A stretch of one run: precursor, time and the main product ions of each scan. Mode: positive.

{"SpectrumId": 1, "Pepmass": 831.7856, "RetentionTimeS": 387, "data": [[376.1456,100],[829.4350,92],[431.1597,84],[375.1495,82],[514.3046,67],[797.4523,58],[485.2008,57],[283.1635,51],[281.1165,50],[417.1787,50]]}

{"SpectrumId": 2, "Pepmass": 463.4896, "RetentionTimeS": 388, "data": [[403.1751,100],[448.8208,54],[351.2599,53],[391.2226,53],[255.1277,51],[101.0071,50],[219.0935,50],[442.1849,50],[336.1904,49],[359.0523,49]]}

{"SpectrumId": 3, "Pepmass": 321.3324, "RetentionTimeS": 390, "data": [[319.0535,100],[319.2247,25],[226.0177,14],[275.0853,8],[227.0255,7],[147.0780,6],[281.9360,6],[263.0515,6],[201.0168,6],[183.0647,6]]}

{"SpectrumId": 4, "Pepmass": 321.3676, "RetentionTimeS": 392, "data": [[319.2233,100],[319.0547,63],[226.0177,10],[155.1122,10],[162.9738,8],[200.0165,7],[290.0430,7],[173.1311,7],[75.0952,7],[155.8789,7]]}

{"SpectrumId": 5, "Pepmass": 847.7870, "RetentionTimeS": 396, "data": [[375.1356,100],[319.1141,82],[352.1595,77],[614.2821,74],[365.1510,64],[529.2617,64],[487.1909,61],[575.2772,57],[813.4366,51],[127.0379,49]]}

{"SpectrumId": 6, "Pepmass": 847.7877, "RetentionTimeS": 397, "data": [[375.1420,100],[687.3339,87],[501.2129,81],[351.1346,79],[830.4379,78],[251.0845,71],[225.1090,59],[844.4191,59],[161.0942,56],[305.0959,56]]}

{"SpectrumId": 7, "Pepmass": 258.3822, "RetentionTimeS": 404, "data": [[236.0249,100],[134.9560,81],[110.1024,72],[149.1337,72],[227.1287,72],[188.9178,71],[179.9639,69],[237.1237,69],[256.2603,62],[241.1578,61]]}

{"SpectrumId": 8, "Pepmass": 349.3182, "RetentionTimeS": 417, "data": [[259.2039,100],[305.2054,95],[214.9622,89],[121.1161,86],[340.2414,82],[265.0790,79],[155.0356,76],[271.3195,73],[139.1306,71],[311.1848,71]]}

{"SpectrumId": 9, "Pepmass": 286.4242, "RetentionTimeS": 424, "data": [[284.3318,100],[123.1193,41],[284.2957,41],[219.2132,37],[100.9830,36],[256.2477,35],[207.2058,34],[161.1324,33],[269.2029,32],[225.2169,31]]}

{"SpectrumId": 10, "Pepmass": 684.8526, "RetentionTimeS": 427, "data": [[236.1475,100],[446.3454,82],[437.2977,62],[474.3768,50],[265.1207,49],[323.0081,48],[475.3772,43],[588.5389,43],[598.7786,41],[374.6503,40]]}

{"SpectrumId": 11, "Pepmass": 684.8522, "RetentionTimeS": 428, "data": [[236.1468,100],[446.3494,70],[474.3810,49],[428.3440,45],[217.1498,39],[429.3535,39],[191.0354,33],[475.3851,32],[321.2549,32],[572.1981,32]]}

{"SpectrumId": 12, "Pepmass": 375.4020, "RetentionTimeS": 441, "data": [[224.1067,100],[113.0659,98],[353.0694,95],[301.1804,86],[306.2886,86],[219.0857,84],[337.0980,82],[185.1132,79],[313.0150,79],[163.0786,75]]}

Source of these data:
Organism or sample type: Cyanobacteria
Mass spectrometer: maXis
Preparation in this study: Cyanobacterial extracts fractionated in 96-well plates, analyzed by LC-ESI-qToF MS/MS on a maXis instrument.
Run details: method: LC-ESI-qToF MS/MS, maXis
Project: Cyanobacteria
